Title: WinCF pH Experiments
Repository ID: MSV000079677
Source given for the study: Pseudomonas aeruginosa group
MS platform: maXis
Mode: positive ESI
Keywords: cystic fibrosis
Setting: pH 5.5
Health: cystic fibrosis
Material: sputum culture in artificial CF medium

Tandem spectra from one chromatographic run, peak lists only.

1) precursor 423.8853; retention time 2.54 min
{136.061, 9999}, {112.052, 6357}, {189.089, 5205}, {216.081, 2291}, {126.066, 2206}, {161.059, 2098}, {335.184, 1927}, {91.878, 1606}, {303.204, 1606}, {168.067, 1584}, {197.016, 1520}, {138.073, 1499}, {264.134, 1456}, {404.257, 1456}, {352.663, 1434}, {378.229, 1434}, {412.698, 1434}, {113.049, 1391}, {129.072, 1391}, {377.170, 1391}, {417.261, 1391}, {235.084, 1371}, {247.111, 1371}, {263.107, 1328}, {302.170, 1306}, {171.077, 1285}, {127.053, 1242}, {133.087, 1242}, {186.983, 1242}, {183.068, 1221}, {300.056, 1221}, {388.981, 1221}, {185.123, 1199}, {357.183, 1199}, {372.210, 1178}, {101.077, 1157}

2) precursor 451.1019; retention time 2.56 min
{152.057, 9999}, {153.063, 2314}, {136.063, 2019}, {216.087, 1926}, {112.054, 1648}, {186.133, 1555}, {161.056, 1482}, {248.163, 1407}, {411.709, 1407}, {147.079, 1351}, {221.105, 1351}, {319.133, 1333}, {341.123, 1333}, {339.085, 1315}, {192.128, 1241}, {171.098, 1203}, {449.166, 1203}, {415.655, 1166}, {129.097, 1148}, {250.954, 1148}, {102.056, 1130}, {126.058, 1130}, {378.994, 1111}, {414.934, 1111}, {240.124, 1092}, {444.259, 1092}, {379.021, 1074}, {187.107, 1037}, {230.110, 1037}, {268.086, 1037}, {335.085, 1037}, {289.131, 1019}, {397.036, 1019}, {217.089, 1000}, {250.114, 1000}, {369.974, 1000}

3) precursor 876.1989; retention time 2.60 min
{152.057, 9999}, {161.059, 3010}, {112.053, 1843}, {305.054, 1743}, {162.062, 1295}, {509.081, 812}, {126.066, 803}, {225.087, 767}, {627.117, 748}, {823.599, 739}, {232.125, 666}, {317.133, 648}, {153.056, 629}, {216.098, 620}, {232.086, 602}, {607.283, 575}, {135.028, 538}, {261.052, 538}, {323.072, 538}, {403.171, 529}, {197.019, 520}, {410.802, 520}, {492.066, 520}, {233.086, 511}, {247.071, 511}, {824.860, 502}, {305.113, 484}, {726.130, 484}, {207.078, 475}, {323.047, 475}, {650.054, 475}, {755.316, 475}, {345.056, 465}, {855.424, 447}, {403.093, 438}, {581.076, 438}

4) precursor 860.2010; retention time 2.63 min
{136.060, 9999}, {161.059, 4592}, {207.080, 3432}, {112.054, 2381}, {137.063, 1910}, {536.231, 1695}, {323.063, 1653}, {168.069, 1503}, {82.897, 1438}, {197.014, 1395}, {129.051, 1373}, {539.158, 1373}, {162.063, 1352}, {305.056, 1352}, {179.072, 1330}, {306.063, 1308}, {465.129, 1308}, {425.087, 1288}, {385.086, 1266}, {716.162, 1266}, {226.084, 1223}, {277.049, 1223}, {394.110, 1223}, {192.076, 1180}, {305.115, 1180}, {50.041, 1159}, {287.097, 1159}, {516.237, 1159}, {581.120, 1137}, {120.035, 1116}, {127.053, 1116}, {637.114, 1116}, {858.362, 1116}, {225.085, 1094}, {636.110, 1094}, {122.051, 1073}

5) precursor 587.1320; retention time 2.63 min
{136.061, 9999}, {152.055, 5947}, {112.050, 3762}, {216.087, 2746}, {189.088, 2568}, {192.081, 2568}, {126.067, 2544}, {126.051, 1711}, {454.779, 1554}, {217.086, 1532}, {127.056, 1463}, {269.123, 1418}, {492.061, 1329}, {413.098, 1284}, {493.081, 1284}, {189.120, 1216}, {360.123, 1194}, {287.110, 1171}, {563.930, 1171}, {142.127, 1149}, {153.057, 1149}, {113.051, 1126}, {305.047, 1126}, {461.044, 1126}, {162.061, 1103}, {288.152, 1103}, {161.059, 1081}, {205.094, 1081}, {232.086, 1081}, {284.164, 1058}, {558.294, 1058}, {323.064, 1014}, {361.044, 1014}, {115.089, 991}, {418.171, 991}, {137.061, 969}

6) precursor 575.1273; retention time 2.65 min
{112.050, 9999}, {136.058, 2732}, {216.085, 2054}, {543.167, 1376}, {168.072, 1356}, {554.136, 1299}, {240.134, 1221}, {73.958, 1202}, {339.701, 1202}, {258.115, 1182}, {312.024, 1163}, {285.103, 1143}, {302.114, 1143}, {189.112, 1124}, {189.088, 1105}, {378.163, 1085}, {187.070, 1066}, {183.146, 1008}, {386.074, 1008}, {161.060, 988}, {305.051, 988}, {418.037, 988}, {155.080, 969}, {193.085, 950}, {227.164, 950}, {523.720, 950}, {263.104, 930}, {287.956, 930}, {422.716, 930}, {109.044, 911}, {292.032, 911}, {544.757, 911}, {385.070, 892}, {412.169, 892}, {425.061, 892}, {245.116, 872}

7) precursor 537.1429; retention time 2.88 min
{241.037, 9999}, {223.027, 7402}, {371.079, 4101}, {205.017, 3596}, {259.047, 3164}, {389.092, 1745}, {391.123, 1716}, {242.043, 1401}, {224.030, 1153}, {206.021, 875}, {372.081, 837}, {260.048, 614}, {373.090, 475}, {243.038, 421}, {355.103, 421}

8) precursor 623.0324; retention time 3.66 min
{623.034, 9999}, {540.010, 4569}, {558.018, 2456}, {171.116, 2214}, {455.976, 1811}, {138.064, 1671}, {504.329, 1570}, {563.794, 1529}, {109.108, 1510}, {98.984, 1489}, {411.871, 1429}, {568.505, 1349}, {477.990, 1328}, {294.125, 1309}, {209.133, 1248}, {350.904, 1248}, {442.205, 1248}, {393.974, 1228}, {611.970, 1207}, {395.960, 1167}, {475.990, 1167}, {101.073, 1127}, {392.692, 1127}, {444.281, 1127}, {491.176, 1127}, {187.119, 1107}, {245.200, 1107}, {330.944, 1107}, {399.885, 1107}, {305.879, 1087}, {531.744, 1087}, {544.205, 1087}, {419.030, 1067}, {181.070, 1046}, {484.822, 1046}, {525.305, 1046}

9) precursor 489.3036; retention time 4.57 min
{489.302, 9999}, {142.941, 4103}, {314.981, 4103}, {277.215, 4036}, {355.270, 3973}, {372.207, 3909}, {391.232, 3846}, {298.890, 3652}, {470.285, 3525}, {353.213, 3461}, {277.181, 3396}, {244.174, 3269}, {354.956, 3269}, {218.163, 3140}, {235.127, 3140}, {413.269, 3077}, {296.085, 3011}, {387.209, 3011}, {414.283, 3011}, {264.160, 2884}, {304.122, 2756}, {331.248, 2756}, {173.070, 2692}, {212.154, 2692}, {342.981, 2692}, {193.973, 2627}, {292.199, 2627}, {443.176, 2627}, {266.170, 2434}, {329.030, 2434}, {340.886, 2434}, {250.725, 2371}, {230.958, 2307}, {332.961, 2307}, {304.913, 2242}, {279.895, 2179}

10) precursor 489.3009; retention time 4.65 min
{489.299, 9999}, {114.095, 2666}, {133.085, 2629}, {472.264, 2555}, {202.169, 2333}, {470.284, 2333}, {418.683, 2296}, {338.690, 2111}, {479.557, 2111}, {147.103, 2074}, {430.067, 2037}, {152.075, 2000}, {373.093, 2000}, {320.262, 1926}, {413.258, 1926}, {291.193, 1889}, {377.244, 1852}, {377.734, 1815}, {176.998, 1741}, {431.255, 1741}, {119.081, 1704}, {152.148, 1704}, {214.965, 1704}, {237.140, 1666}, {322.978, 1629}, {222.983, 1592}, {395.252, 1592}, {405.189, 1592}, {414.270, 1592}, {415.286, 1592}, {269.109, 1555}, {315.157, 1555}, {312.227, 1518}, {335.220, 1518}, {333.149, 1481}, {443.326, 1444}

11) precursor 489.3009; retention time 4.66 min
{489.305, 9999}, {413.258, 7509}, {471.300, 4525}, {455.312, 4326}, {302.173, 3680}, {250.111, 3580}, {133.089, 3233}, {287.154, 3233}, {124.115, 3083}, {406.318, 3033}, {470.292, 2934}, {206.137, 2834}, {409.123, 2834}, {453.258, 2834}, {341.237, 2784}, {149.130, 2735}, {229.037, 2735}, {414.268, 2685}, {391.664, 2586}, {456.238, 2586}, {470.374, 2586}, {233.120, 2535}, {281.175, 2436}, {374.857, 2436}, {120.078, 2388}, {222.891, 2388}, {375.085, 2388}, {162.050, 2287}, {201.102, 2238}, {388.926, 2238}, {293.198, 2188}, {348.068, 2188}, {356.267, 2188}, {266.163, 2139}, {407.015, 2139}, {472.294, 2088}

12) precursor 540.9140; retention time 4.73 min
{354.947, 9999}, {352.948, 9687}, {379.033, 6220}, {381.030, 5981}, {540.913, 4736}, {355.945, 2971}, {380.034, 2859}, {353.948, 2744}, {153.000, 2444}, {210.067, 2248}, {538.919, 1457}, {356.944, 1432}, {382.032, 1407}, {444.925, 1344}, {274.026, 1250}, {202.950, 1024}, {381.082, 1024}, {379.098, 723}, {299.108, 609}, {154.003, 572}, {200.954, 565}, {459.945, 540}, {153.022, 528}, {354.999, 490}, {182.071, 484}, {311.933, 477}, {186.229, 471}, {352.850, 471}, {260.878, 440}, {334.937, 433}, {346.675, 433}, {211.072, 427}, {197.053, 414}, {221.949, 414}, {230.161, 408}, {270.975, 408}

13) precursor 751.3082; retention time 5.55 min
{437.191, 9999}, {438.196, 1848}, {439.209, 1232}, {184.073, 1092}, {296.879, 1022}, {337.107, 1008}, {321.202, 966}, {339.342, 924}, {237.177, 911}, {442.025, 897}, {532.362, 882}, {436.680, 840}, {559.135, 812}, {303.914, 798}, {441.658, 798}, {119.083, 784}, {479.201, 784}, {652.285, 784}, {339.137, 770}, {415.209, 770}, {279.127, 756}, {245.057, 742}, {258.124, 742}, {441.967, 728}, {281.143, 714}, {578.554, 714}, {343.135, 700}, {539.061, 700}, {138.061, 686}, {532.922, 686}, {319.232, 658}, {627.915, 658}, {301.238, 644}, {549.024, 630}, {669.274, 630}, {707.419, 630}

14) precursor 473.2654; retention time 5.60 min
{119.085, 9999}, {135.080, 3142}, {107.092, 1825}, {286.249, 1825}, {136.004, 1732}, {331.217, 1662}, {135.111, 1616}, {99.061, 1478}, {111.050, 1478}, {129.056, 1478}, {250.945, 1478}, {195.107, 1432}, {320.963, 1432}, {176.124, 1409}, {133.990, 1385}, {352.215, 1339}, {173.135, 1293}, {413.057, 1293}, {471.316, 1271}, {334.273, 1224}, {259.214, 1201}, {378.987, 1155}, {310.208, 1131}, {315.976, 1131}, {372.192, 1131}, {456.174, 1131}, {351.283, 1085}, {470.322, 1063}, {327.967, 1039}, {375.204, 1016}, {231.166, 993}, {279.054, 970}, {147.069, 947}, {302.177, 924}, {431.788, 924}, {266.043, 901}

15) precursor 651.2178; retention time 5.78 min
{337.105, 9999}, {338.112, 1848}, {437.190, 1045}, {98.875, 762}, {69.960, 690}, {321.334, 670}, {635.881, 629}, {154.932, 589}, {177.022, 579}, {276.067, 579}, {321.149, 579}, {357.146, 579}, {265.227, 548}, {469.082, 538}, {548.233, 528}, {311.133, 518}, {336.160, 518}, {622.027, 518}, {337.240, 507}, {612.265, 507}, {371.165, 497}, {410.142, 497}, {425.410, 487}, {438.202, 487}, {215.100, 477}, {308.174, 467}, {332.156, 467}, {212.052, 457}, {313.282, 457}, {340.288, 457}, {382.120, 457}, {386.059, 457}, {78.908, 447}, {326.888, 447}, {336.221, 447}, {339.115, 447}

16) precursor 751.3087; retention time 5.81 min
{437.194, 9999}, {337.103, 2619}, {438.200, 2416}, {439.202, 915}, {338.106, 681}

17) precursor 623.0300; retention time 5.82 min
{623.030, 9999}, {437.207, 5900}, {540.009, 5020}, {337.107, 4215}, {311.124, 4099}, {307.221, 4061}, {477.982, 3449}, {355.165, 3410}, {338.111, 3103}, {358.929, 2988}, {120.044, 2758}, {285.070, 2681}, {213.093, 2643}, {357.217, 2643}, {396.961, 2529}, {408.064, 2453}, {185.083, 2338}, {365.143, 2338}, {377.229, 2299}, {309.155, 2261}, {365.188, 2184}, {448.805, 2184}, {228.779, 2146}, {351.962, 2146}, {393.976, 2146}, {438.198, 2146}, {297.136, 2107}, {455.990, 2107}, {619.769, 2069}, {305.152, 2031}, {308.184, 2031}, {413.329, 1992}, {290.926, 1954}, {227.123, 1915}, {407.088, 1877}, {484.127, 1877}

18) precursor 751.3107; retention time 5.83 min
{437.193, 9999}, {337.104, 9711}, {438.199, 2722}, {184.073, 2376}, {338.113, 1608}, {341.305, 953}, {439.273, 895}, {166.830, 873}, {395.201, 873}, {149.022, 861}, {188.067, 838}, {443.310, 826}, {305.347, 804}, {437.097, 804}, {186.070, 757}, {334.843, 735}, {436.124, 735}, {482.069, 735}, {126.027, 723}, {438.057, 723}, {352.920, 700}, {439.202, 700}, {590.381, 700}, {439.156, 689}, {129.053, 677}, {389.312, 654}, {425.234, 654}, {338.329, 632}, {353.209, 620}, {565.826, 620}, {182.059, 608}, {633.218, 608}, {281.057, 597}, {340.028, 597}, {423.195, 597}, {537.047, 597}

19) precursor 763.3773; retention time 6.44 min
{421.234, 9999}, {184.073, 9398}, {422.241, 4885}, {185.076, 1721}, {421.321, 1095}, {365.236, 923}, {365.134, 914}, {421.308, 684}, {366.158, 651}, {184.119, 601}, {423.240, 585}, {135.007, 535}, {227.137, 535}, {359.087, 535}, {419.205, 511}, {343.901, 494}, {421.087, 494}, {438.813, 494}, {303.955, 478}, {301.134, 470}, {177.120, 453}, {399.247, 445}, {421.703, 445}, {299.161, 437}, {367.143, 437}, {323.286, 428}, {134.087, 420}, {364.326, 420}, {366.138, 412}, {425.233, 404}

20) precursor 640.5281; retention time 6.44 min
{299.162, 9999}, {242.283, 6537}, {199.072, 4541}, {399.250, 3706}, {365.136, 3679}, {243.128, 1594}, {366.142, 1581}, {421.222, 1379}, {400.256, 1293}, {301.262, 1106}, {133.086, 1078}, {104.115, 1063}, {77.945, 1034}, {422.226, 1034}, {218.072, 1020}, {241.115, 991}, {170.976, 977}, {101.094, 934}, {245.114, 934}, {379.285, 920}, {163.072, 905}, {341.311, 890}, {277.214, 862}, {117.068, 848}, {143.000, 833}, {492.842, 804}, {244.292, 790}, {243.288, 776}, {555.241, 776}, {200.079, 762}, {233.126, 762}, {287.168, 762}, {322.261, 762}, {434.270, 762}, {548.303, 762}, {300.164, 747}

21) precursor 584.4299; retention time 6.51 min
{242.283, 9999}, {243.285, 1590}, {365.134, 1389}, {286.312, 1138}, {133.086, 1088}, {155.013, 1088}, {137.131, 947}, {279.240, 906}, {268.296, 856}, {245.227, 755}, {163.079, 745}, {315.209, 735}, {243.214, 695}, {467.184, 695}, {317.066, 685}, {243.128, 674}, {59.952, 654}, {140.833, 644}, {104.956, 624}, {181.078, 624}, {235.121, 624}, {371.179, 624}, {166.088, 614}, {288.246, 614}, {301.141, 604}, {576.470, 604}, {164.925, 584}, {177.180, 584}, {302.989, 584}, {366.130, 584}, {189.188, 564}, {473.128, 554}, {165.206, 534}, {493.208, 534}, {134.091, 524}, {263.123, 524}

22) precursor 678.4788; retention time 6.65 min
{184.073, 9999}, {133.086, 4943}, {291.230, 2715}, {335.127, 1999}, {185.073, 1756}, {134.085, 1743}, {165.089, 1743}, {247.204, 1586}, {662.465, 1557}, {163.110, 1500}, {131.071, 1457}, {175.094, 1357}, {338.269, 1229}, {265.201, 1157}, {419.179, 1114}, {175.115, 1014}, {178.116, 1000}, {121.072, 972}, {341.314, 943}, {292.224, 928}, {92.024, 900}, {352.080, 900}, {210.120, 871}, {267.169, 871}, {535.295, 857}, {133.110, 829}, {273.224, 829}, {557.199, 829}, {349.270, 800}, {191.104, 785}, {239.137, 785}, {366.119, 785}, {605.005, 785}, {147.079, 771}, {351.264, 771}, {386.992, 771}

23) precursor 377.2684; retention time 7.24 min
{131.086, 9999}, {184.073, 9687}, {182.083, 9374}, {176.113, 9062}, {226.240, 9062}, {251.052, 9062}, {149.092, 8905}, {310.138, 8905}, {167.069, 8749}, {157.104, 8593}, {277.221, 8593}, {210.968, 8437}, {249.144, 8437}, {135.116, 8124}, {213.099, 7968}, {164.117, 7812}, {165.119, 7812}, {335.100, 7499}, {151.101, 7343}, {195.093, 7187}, {167.097, 7031}, {348.087, 7031}, {373.216, 7031}, {169.073, 6874}, {320.191, 6874}, {304.160, 6718}, {243.879, 6249}, {147.072, 5937}, {194.098, 5937}, {318.181, 5937}, {265.243, 5781}, {259.198, 5624}, {149.021, 4687}, {346.316, 4062}, {343.205, 3906}, {129.062, 3750}

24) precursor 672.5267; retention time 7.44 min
{133.085, 9999}, {184.075, 3589}, {177.110, 3454}, {459.280, 2080}, {372.246, 1870}, {286.286, 1374}, {543.232, 1374}, {293.151, 1183}, {377.318, 1164}, {133.109, 1106}, {240.162, 1106}, {328.860, 1106}, {239.140, 1088}, {358.266, 1088}, {377.294, 1088}, {287.249, 1069}, {345.999, 1050}, {151.106, 1030}, {176.127, 1011}, {181.078, 1011}, {588.459, 992}, {206.049, 973}, {212.212, 973}, {336.262, 973}, {405.246, 973}, {88.993, 954}, {229.164, 954}, {489.253, 954}, {131.073, 935}, {134.085, 916}, {321.263, 916}, {375.270, 916}, {380.273, 916}, {460.324, 916}, {646.359, 916}, {309.285, 878}

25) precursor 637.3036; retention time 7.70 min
{581.243, 9999}, {337.024, 2976}, {393.083, 2959}, {582.247, 2654}, {637.306, 2290}, {394.092, 2213}, {184.074, 2099}, {353.263, 2099}, {526.183, 1927}, {354.271, 1870}, {309.148, 1850}, {311.227, 1470}, {315.298, 1432}, {127.156, 1355}, {152.087, 1335}, {195.140, 1278}, {329.217, 1221}, {291.058, 1202}, {378.338, 1202}, {160.123, 1183}, {102.064, 1145}, {185.075, 1145}, {265.175, 1145}, {351.171, 1106}, {173.072, 1088}, {205.088, 1088}, {306.247, 1088}, {396.280, 1088}, {298.274, 1069}, {307.194, 1069}, {136.078, 1050}, {189.112, 1050}, {525.175, 1050}, {525.261, 1050}, {379.323, 1030}, {125.002, 1011}

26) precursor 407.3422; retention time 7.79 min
{407.341, 9999}, {184.071, 2610}, {264.267, 2120}, {125.001, 1115}, {331.225, 1030}, {283.140, 718}, {139.105, 709}, {179.101, 558}, {96.078, 549}, {265.280, 549}, {202.042, 540}, {151.091, 524}, {217.086, 515}, {161.138, 498}, {337.199, 498}, {100.074, 473}, {160.050, 473}, {384.030, 473}, {308.711, 464}, {353.234, 456}, {256.852, 448}, {125.127, 439}, {193.152, 439}, {336.342, 439}, {98.985, 431}, {93.065, 422}, {353.713, 422}, {140.141, 414}, {137.005, 405}, {295.206, 388}, {87.864, 380}, {185.069, 380}, {243.178, 380}, {290.163, 380}, {131.086, 363}, {182.088, 355}

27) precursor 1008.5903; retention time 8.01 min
{372.292, 9999}, {373.296, 2868}, {375.285, 1605}, {374.297, 1083}, {373.225, 702}, {637.317, 627}, {782.570, 583}, {336.094, 523}, {817.687, 523}, {369.443, 508}, {371.292, 508}, {370.340, 493}, {177.051, 448}, {375.322, 448}, {660.483, 448}, {375.237, 441}, {104.107, 433}, {353.303, 426}, {402.233, 426}, {184.074, 418}, {371.168, 418}, {318.276, 411}, {538.382, 411}, {661.296, 411}, {809.686, 403}

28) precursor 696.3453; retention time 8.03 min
{581.237, 9999}, {637.303, 7226}, {659.287, 6513}, {638.303, 4340}, {184.073, 2842}, {552.531, 2632}, {525.186, 2517}, {253.125, 1755}, {344.222, 1755}, {177.117, 1593}, {120.971, 1525}, {582.341, 1525}, {188.028, 1501}, {639.305, 1455}, {640.307, 1432}, {95.083, 1316}, {160.103, 1316}, {185.075, 1316}, {256.240, 1316}, {393.069, 1316}, {372.287, 1293}, {133.058, 1247}, {442.288, 1247}, {493.389, 1247}, {582.245, 1247}, {551.530, 1201}, {168.062, 1155}, {492.374, 1155}, {659.225, 1155}, {320.280, 1131}, {364.258, 1131}, {407.445, 1131}, {638.378, 1131}, {339.268, 1108}, {525.254, 1108}, {659.442, 1085}

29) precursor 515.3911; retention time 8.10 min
{515.393, 9999}, {203.073, 1260}, {270.341, 1138}, {394.348, 1084}, {120.098, 1070}, {513.541, 948}, {205.057, 935}, {271.113, 881}, {364.221, 840}, {212.247, 813}, {213.070, 799}, {257.171, 799}, {111.114, 786}, {488.344, 786}, {512.612, 786}, {124.082, 759}, {184.080, 745}, {353.273, 732}, {249.232, 704}, {171.119, 691}, {303.225, 677}, {270.315, 664}, {512.442, 664}, {264.283, 637}, {391.437, 637}, {396.360, 637}, {513.671, 623}, {98.096, 610}, {121.065, 610}, {286.307, 610}, {494.526, 610}, {496.340, 610}, {282.278, 583}, {266.278, 555}, {476.308, 555}, {477.320, 555}

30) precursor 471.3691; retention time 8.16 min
{331.219, 9999}, {106.069, 9697}, {240.230, 9697}, {101.065, 9545}, {284.299, 9394}, {197.139, 8940}, {146.107, 8789}, {419.144, 8638}, {247.206, 8482}, {105.073, 8331}, {406.359, 8331}, {353.171, 8180}, {448.851, 8180}, {469.351, 8180}, {426.156, 8029}, {256.104, 7877}, {308.296, 7877}, {331.164, 7877}, {129.141, 7726}, {410.110, 7726}, {261.251, 7575}, {270.311, 7272}, {429.005, 7272}, {246.100, 7121}, {301.224, 7121}, {415.291, 6970}, {362.192, 6819}, {155.011, 6516}, {211.145, 6516}, {407.265, 6516}, {382.159, 6365}, {387.243, 6365}, {454.326, 5907}, {227.959, 5756}, {401.302, 5756}, {417.347, 5756}

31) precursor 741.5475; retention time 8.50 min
{184.071, 9999}, {558.487, 1942}, {603.527, 1904}, {741.541, 1692}, {185.075, 1625}, {682.481, 1115}, {684.512, 1058}, {559.490, 952}, {577.506, 760}, {604.535, 740}, {683.497, 692}, {187.078, 673}, {577.540, 673}, {600.528, 644}, {204.093, 635}, {385.232, 625}, {477.314, 606}, {599.513, 606}, {508.556, 596}, {502.317, 577}, {153.160, 567}, {377.206, 558}, {377.260, 558}, {141.161, 548}, {409.272, 548}, {719.540, 538}, {164.006, 529}, {363.296, 529}, {76.927, 519}, {207.993, 519}, {481.427, 519}, {186.079, 510}, {310.295, 510}, {120.961, 500}, {264.270, 490}, {319.224, 490}

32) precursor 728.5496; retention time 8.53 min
{184.073, 9999}, {337.267, 2837}, {339.287, 2411}, {589.558, 1064}, {588.524, 1005}, {361.259, 863}, {185.073, 815}, {259.131, 768}, {334.725, 721}, {184.112, 709}, {339.356, 709}, {475.309, 685}, {139.111, 662}, {146.978, 662}, {542.577, 662}, {340.284, 650}, {233.219, 638}, {349.266, 638}, {356.330, 638}, {393.289, 638}, {421.408, 638}, {132.051, 626}, {135.122, 626}, {311.139, 626}, {306.288, 615}, {406.378, 615}, {633.585, 615}, {184.037, 603}, {343.322, 603}, {491.329, 603}, {574.524, 603}, {667.531, 603}, {162.950, 579}, {590.548, 579}, {270.316, 567}, {329.238, 567}

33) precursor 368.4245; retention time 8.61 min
{368.425, 9999}, {97.028, 1365}, {107.085, 1293}, {267.040, 1203}, {287.252, 1131}, {366.283, 1131}, {223.093, 1095}, {205.148, 1041}, {125.003, 969}, {355.240, 951}, {295.275, 934}, {121.098, 898}, {184.070, 898}, {241.788, 898}, {174.085, 879}, {254.255, 826}, {200.140, 808}, {97.112, 772}, {149.160, 718}, {189.123, 718}, {153.089, 646}, {193.144, 646}, {309.179, 610}, {302.249, 592}, {365.777, 592}, {256.129, 557}, {131.118, 539}, {124.082, 521}, {156.945, 449}

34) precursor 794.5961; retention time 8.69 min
{184.073, 9999}, {186.080, 1804}, {185.072, 1305}, {162.958, 969}, {606.574, 781}, {734.559, 664}, {605.552, 625}, {202.172, 555}, {399.264, 523}, {576.584, 492}, {115.040, 484}, {794.598, 484}, {655.541, 477}, {125.002, 461}, {173.205, 453}, {453.422, 453}, {650.174, 453}, {598.506, 445}, {613.449, 445}, {445.286, 438}, {258.137, 430}, {739.459, 430}, {781.719, 430}, {265.282, 422}, {448.412, 422}, {610.592, 422}, {205.111, 414}, {780.552, 414}, {655.556, 406}, {773.587, 406}

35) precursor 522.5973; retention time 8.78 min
{522.597, 9999}, {184.073, 1763}, {195.132, 1341}, {240.230, 1265}, {374.047, 1207}, {425.250, 1207}, {137.054, 1149}, {121.102, 1130}, {139.074, 1130}, {264.273, 1092}, {473.371, 1092}, {109.104, 1073}, {177.107, 1053}, {311.270, 1053}, {464.534, 1053}, {423.313, 1034}, {520.514, 1034}, {150.086, 996}, {296.338, 977}, {383.240, 977}, {425.410, 977}, {125.067, 958}, {381.255, 958}, {270.316, 939}, {365.800, 939}, {265.260, 881}, {383.357, 881}, {506.559, 881}, {258.109, 862}, {520.587, 862}, {161.136, 843}, {311.056, 843}, {244.261, 824}, {388.324, 824}, {430.331, 824}, {326.271, 804}

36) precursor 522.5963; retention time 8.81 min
{522.598, 9999}, {97.102, 1134}, {339.305, 1118}, {242.029, 1039}, {465.378, 1039}, {143.121, 929}, {189.052, 913}, {155.011, 898}, {214.176, 882}, {306.160, 834}, {415.355, 819}, {506.557, 803}, {302.184, 771}, {468.212, 771}, {250.193, 756}, {291.187, 756}, {507.561, 709}, {268.315, 693}, {112.085, 677}, {352.353, 677}, {221.111, 662}, {520.386, 662}, {520.436, 662}, {184.073, 646}, {419.245, 630}, {244.267, 598}, {464.336, 598}, {109.104, 567}, {285.251, 567}, {296.328, 551}, {439.463, 551}, {520.586, 551}, {383.361, 536}, {435.484, 504}, {473.548, 472}, {197.072, 456}

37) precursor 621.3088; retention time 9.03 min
{509.184, 9999}, {279.114, 8847}, {223.051, 8363}, {453.118, 6113}, {335.175, 5497}, {271.205, 3884}, {510.189, 3828}, {184.075, 3691}, {133.087, 2423}, {565.249, 2173}, {215.146, 2038}, {397.053, 1827}, {193.037, 1750}, {287.184, 1520}, {297.117, 1423}, {245.006, 1384}, {478.008, 1346}, {162.111, 1307}, {232.107, 1307}, {280.110, 1307}, {321.020, 1269}, {511.204, 1269}, {336.166, 1250}, {105.074, 1230}, {121.104, 1173}, {437.402, 1173}, {385.160, 1153}, {124.093, 1135}, {203.145, 1115}, {225.015, 1096}, {191.093, 1077}, {283.113, 1058}, {295.100, 1058}, {605.289, 1058}, {185.081, 1038}, {303.227, 1038}

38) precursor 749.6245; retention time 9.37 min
{184.072, 9999}, {605.547, 1554}, {361.273, 1359}, {185.073, 1261}, {606.550, 1256}, {339.292, 586}, {392.290, 547}, {608.561, 508}, {454.495, 503}, {203.187, 489}, {607.540, 449}

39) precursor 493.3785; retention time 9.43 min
{433.321, 9999}, {405.324, 7543}, {406.331, 4668}, {451.335, 4250}, {254.281, 2800}, {258.277, 2654}, {234.140, 1769}, {452.325, 1769}, {478.563, 1744}, {111.123, 1695}, {451.444, 1695}, {491.272, 1695}, {434.330, 1548}, {436.488, 1548}, {103.069, 1523}, {482.391, 1523}, {491.334, 1523}, {244.267, 1499}, {133.105, 1424}, {292.174, 1400}, {433.863, 1351}, {124.091, 1327}, {109.102, 1302}, {177.051, 1254}, {403.873, 1254}, {478.809, 1254}, {309.312, 1229}, {424.409, 1229}, {191.107, 1204}, {294.326, 1204}, {490.475, 1179}, {434.385, 1155}, {435.321, 1155}, {337.316, 1130}, {408.340, 1130}, {435.363, 1130}

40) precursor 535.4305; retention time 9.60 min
{535.432, 9999}, {475.407, 9779}, {282.314, 8207}, {473.372, 7953}, {476.422, 5253}, {286.310, 4716}, {533.857, 3930}, {533.396, 3835}, {413.333, 3491}, {475.462, 3459}, {492.551, 2956}, {520.576, 2578}, {412.499, 2546}, {124.088, 2514}, {474.375, 2390}, {440.354, 2358}, {488.390, 2326}, {369.343, 2138}, {324.358, 2107}, {108.083, 2043}, {264.277, 2043}, {247.242, 1949}, {458.861, 1949}, {283.273, 1887}, {152.082, 1855}, {163.151, 1824}, {282.273, 1824}, {406.438, 1824}, {433.395, 1792}, {422.388, 1730}, {177.043, 1698}, {401.337, 1698}, {475.309, 1698}, {533.578, 1698}, {131.073, 1666}, {227.191, 1666}
